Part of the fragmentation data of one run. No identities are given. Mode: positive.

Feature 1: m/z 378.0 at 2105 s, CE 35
Product m/z|RelativeIntensity [%]
310.0|100.0

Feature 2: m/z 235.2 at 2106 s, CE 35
Product m/z|RelativeIntensity [%]
86.1|100.0

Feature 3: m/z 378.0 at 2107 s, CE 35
Product m/z|RelativeIntensity [%]
310.0|100.0

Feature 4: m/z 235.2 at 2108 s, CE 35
Product m/z|RelativeIntensity [%]
86.1|100.0

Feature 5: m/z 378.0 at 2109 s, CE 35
Product m/z|RelativeIntensity [%]
310.0|100.0

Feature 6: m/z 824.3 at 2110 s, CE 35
Product m/z|RelativeIntensity [%]
814.9|13.2
806.4|17.7
805.3|20.0
794.3|6.8
793.3|7.3
787.3|7.4
778.1|7.8
775.2|16.9
743.0|15.3
742.1|17.4
693.8|6.7
662.2|7.4
661.2|9.9
643.2|7.4
627.3|16.6
626.3|18.9
625.3|10.1
613.4|6.5
611.3|6.6
609.2|14.4
583.3|7.7
555.2|11.9
554.2|70.5
417.1|100.0
413.3|10.3
412.2|7.6
411.2|8.6
399.1|7.8

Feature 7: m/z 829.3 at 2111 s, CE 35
Product m/z|RelativeIntensity [%]
799.2|5.0
668.2|4.1
667.3|100.0
565.3|4.2

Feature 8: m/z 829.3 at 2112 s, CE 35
Product m/z|RelativeIntensity [%]
799.3|5.3
667.2|100.0
565.2|4.5
535.2|4.2

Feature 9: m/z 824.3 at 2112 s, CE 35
Product m/z|RelativeIntensity [%]
814.7|11.7
806.3|11.7
805.4|16.2
793.6|12.8
792.0|4.5
791.1|6.3
776.4|4.7
775.1|8.1
750.4|5.7
742.9|8.2
742.1|7.4
683.4|4.9
662.2|6.1
661.2|6.8
627.5|4.3
626.9|8.1
626.3|15.1
625.4|9.8
613.4|4.4
609.1|11.7
598.5|4.2
581.2|6.4
555.0|37.5
554.2|30.7
417.2|100.0
413.2|6.0
412.2|6.2
411.1|6.9

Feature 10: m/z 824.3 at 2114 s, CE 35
Product m/z|RelativeIntensity [%]
814.4|7.5
806.3|21.7
805.3|25.4
793.3|8.1
791.1|5.5
786.1|6.0
785.2|6.2
775.3|9.2
750.3|7.0
743.2|9.5
742.3|11.8
683.3|6.5
661.4|6.3
627.2|10.6
626.4|13.4
625.6|15.5
609.2|14.6
597.2|5.7
596.5|7.5
581.1|7.9
555.5|6.5
554.7|34.0
553.8|10.5
420.4|6.9
417.2|100.0
413.2|5.7
412.2|5.6
401.3|5.8

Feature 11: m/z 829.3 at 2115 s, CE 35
Product m/z|RelativeIntensity [%]
799.4|5.9
667.2|100.0
565.3|4.2
535.3|4.3

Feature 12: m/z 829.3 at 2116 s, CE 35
Product m/z|RelativeIntensity [%]
799.3|5.3
667.3|100.0
535.3|4.6

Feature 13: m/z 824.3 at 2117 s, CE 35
Product m/z|RelativeIntensity [%]
815.8|9.5
814.7|18.9
808.9|10.5
806.3|43.3
805.3|67.6
800.6|8.5
793.4|18.8
792.3|9.0
791.4|18.2
788.3|8.8
787.4|16.8
786.1|13.6
785.2|13.2
780.3|9.4
775.5|15.9
773.4|12.8
661.5|19.4
627.3|8.6
626.4|30.8
625.5|12.1
609.2|17.4
581.3|12.8
554.8|58.9
553.9|34.5
443.1|10.9
417.2|100.0
413.3|13.9
412.4|10.6

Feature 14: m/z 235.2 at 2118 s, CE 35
Product m/z|RelativeIntensity [%]
86.1|100.0

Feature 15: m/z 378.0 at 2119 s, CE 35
Product m/z|RelativeIntensity [%]
310.0|100.0

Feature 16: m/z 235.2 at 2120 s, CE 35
Product m/z|RelativeIntensity [%]
86.1|100.0

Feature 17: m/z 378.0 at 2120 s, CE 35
Product m/z|RelativeIntensity [%]
310.0|100.0

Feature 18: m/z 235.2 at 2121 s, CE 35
Product m/z|RelativeIntensity [%]
86.1|100.0

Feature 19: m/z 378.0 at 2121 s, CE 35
Product m/z|RelativeIntensity [%]
310.0|100.0

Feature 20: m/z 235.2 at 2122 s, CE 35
Product m/z|RelativeIntensity [%]
86.1|100.0

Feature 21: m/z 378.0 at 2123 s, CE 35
Product m/z|RelativeIntensity [%]
310.0|100.0

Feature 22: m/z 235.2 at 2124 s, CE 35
Product m/z|RelativeIntensity [%]
86.2|100.0

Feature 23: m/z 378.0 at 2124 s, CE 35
Product m/z|RelativeIntensity [%]
310.0|100.0

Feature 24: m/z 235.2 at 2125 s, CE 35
Product m/z|RelativeIntensity [%]
86.1|100.0

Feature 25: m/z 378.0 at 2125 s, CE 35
Product m/z|RelativeIntensity [%]
310.0|100.0

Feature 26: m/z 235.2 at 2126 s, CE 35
Product m/z|RelativeIntensity [%]
86.1|100.0

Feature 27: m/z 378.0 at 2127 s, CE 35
Product m/z|RelativeIntensity [%]
310.0|100.0

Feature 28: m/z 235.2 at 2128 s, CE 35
Product m/z|RelativeIntensity [%]
86.1|100.0

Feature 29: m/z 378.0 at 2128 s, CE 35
Product m/z|RelativeIntensity [%]
310.0|100.0

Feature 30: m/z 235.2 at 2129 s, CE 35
Product m/z|RelativeIntensity [%]
86.1|100.0

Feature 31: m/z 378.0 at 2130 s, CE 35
Product m/z|RelativeIntensity [%]
310.0|100.0

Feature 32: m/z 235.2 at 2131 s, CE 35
Product m/z|RelativeIntensity [%]
86.1|100.0

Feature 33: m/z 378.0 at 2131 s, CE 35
Product m/z|RelativeIntensity [%]
310.0|100.0

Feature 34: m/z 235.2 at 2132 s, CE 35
Product m/z|RelativeIntensity [%]
86.1|100.0

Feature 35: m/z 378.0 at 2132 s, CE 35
Product m/z|RelativeIntensity [%]
310.0|100.0

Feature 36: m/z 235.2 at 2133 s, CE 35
Product m/z|RelativeIntensity [%]
86.1|100.0

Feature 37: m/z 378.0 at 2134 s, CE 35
Product m/z|RelativeIntensity [%]
310.0|100.0

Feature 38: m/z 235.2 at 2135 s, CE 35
Product m/z|RelativeIntensity [%]
86.1|100.0

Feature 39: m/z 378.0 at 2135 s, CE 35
Product m/z|RelativeIntensity [%]
310.0|100.0

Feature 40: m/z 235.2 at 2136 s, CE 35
Product m/z|RelativeIntensity [%]
86.2|100.0

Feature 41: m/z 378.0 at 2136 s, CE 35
Product m/z|RelativeIntensity [%]
310.0|100.0

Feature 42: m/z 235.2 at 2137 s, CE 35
Product m/z|RelativeIntensity [%]
86.1|100.0

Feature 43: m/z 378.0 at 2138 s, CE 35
Product m/z|RelativeIntensity [%]
310.0|100.0

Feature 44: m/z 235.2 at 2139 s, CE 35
Product m/z|RelativeIntensity [%]
86.1|100.0

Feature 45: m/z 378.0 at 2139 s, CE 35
Product m/z|RelativeIntensity [%]
310.0|100.0

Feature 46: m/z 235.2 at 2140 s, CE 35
Product m/z|RelativeIntensity [%]
86.1|100.0

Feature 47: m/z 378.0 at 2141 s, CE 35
Product m/z|RelativeIntensity [%]
310.0|100.0

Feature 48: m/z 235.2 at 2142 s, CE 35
Product m/z|RelativeIntensity [%]
86.1|100.0

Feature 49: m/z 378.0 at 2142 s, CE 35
Product m/z|RelativeIntensity [%]
310.0|100.0

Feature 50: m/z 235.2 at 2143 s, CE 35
Product m/z|RelativeIntensity [%]
86.1|100.0

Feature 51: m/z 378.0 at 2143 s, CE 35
Product m/z|RelativeIntensity [%]
310.0|100.0

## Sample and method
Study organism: Hevea brasiliensis
Mass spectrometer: LTQ-FT (Thermo Fisher Scientific)
Run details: isolate: KDRI2022_MSR1_SSP002; organism: Hevea brasiliensis; tissue: leaf
Title: Hevea brasiliensis leaf metabolite analysis
Accession: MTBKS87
